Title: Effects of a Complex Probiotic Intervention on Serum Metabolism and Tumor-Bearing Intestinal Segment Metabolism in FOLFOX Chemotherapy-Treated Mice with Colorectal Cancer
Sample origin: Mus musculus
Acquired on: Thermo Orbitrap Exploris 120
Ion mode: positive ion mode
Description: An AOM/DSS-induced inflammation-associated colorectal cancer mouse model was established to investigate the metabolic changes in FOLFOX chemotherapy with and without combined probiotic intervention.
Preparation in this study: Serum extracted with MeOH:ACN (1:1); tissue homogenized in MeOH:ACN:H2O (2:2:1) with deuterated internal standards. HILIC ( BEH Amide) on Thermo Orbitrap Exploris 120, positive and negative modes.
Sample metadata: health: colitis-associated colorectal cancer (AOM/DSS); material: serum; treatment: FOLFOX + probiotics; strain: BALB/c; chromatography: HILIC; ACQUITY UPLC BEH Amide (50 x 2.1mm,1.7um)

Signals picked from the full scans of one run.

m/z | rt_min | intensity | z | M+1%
283.096 | 2.19 | 8.7e5 | - | -
306.172 | 2.19 | 5.0e5 | - | -
184.028 | 2.19 | 4.1e5 | - | -
202.039 | 2.19 | 3.7e5 | - | -
149.019 | 2.19 | 3.5e5 | - | -
203.023 | 2.19 | 3.3e5 | - | -
277.026 | 2.19 | 3.2e5 | - | -
426.322 | 2.19 | 2.9e5 | - | -
225.055 | 2.19 | 2.7e5 | - | -
261.052 | 2.19 | 2.3e5 | - | -
164.992 | 2.19 | 2.3e5 | - | -
247.049 | 2.19 | 2.0e5 | - | -
760.463 | 2.19 | 1.9e5 | 2 | 69
111.092 | 2.19 | 1.9e5 | - | -
209.077 | 2.19 | 1.6e5 | - | -
134.118 | 2.19 | 1.3e5 | - | -
269.031 | 2.19 | 1.0e5 | - | -
243.027 | 2.19 | 1.0e5 | - | -
180.966 | 2.19 | 1.0e5 | - | -
97.991 | 2.19 | 8.5e4 | - | -
247.013 | 2.19 | 8.3e4 | - | -
244.049 | 2.19 | 8.1e4 | - | -
189.113 | 2.19 | 7.6e4 | - | -
538.350 | 2.20 | 1.5e6 | 1 | 27
572.275 | 2.20 | 4.3e5 | - | -
556.301 | 2.20 | 4.3e5 | - | -
484.364 | 2.20 | 3.7e5 | - | -
550.291 | 2.20 | 1.7e5 | - | -
140.082 | 2.20 | 1.5e5 | - | -
782.976 | 2.20 | 1.3e5 | - | -
199.064 | 2.20 | 1.2e5 | - | -
642.153 | 2.20 | 5.9e4 | - | -
460.364 | 2.21 | 3.8e5 | - | -
344.226 | 2.21 | 3.2e5 | - | -
498.319 | 2.21 | 3.2e5 | - | -
558.318 | 2.21 | 1.7e5 | - | -
113.107 | 2.21 | 1.3e5 | - | -
372.274 | 2.21 | 1.0e5 | - | -
783.478 | 2.21 | 6.0e4 | - | -
146.027 | 2.23 | 1.7e6 | 1 | 5
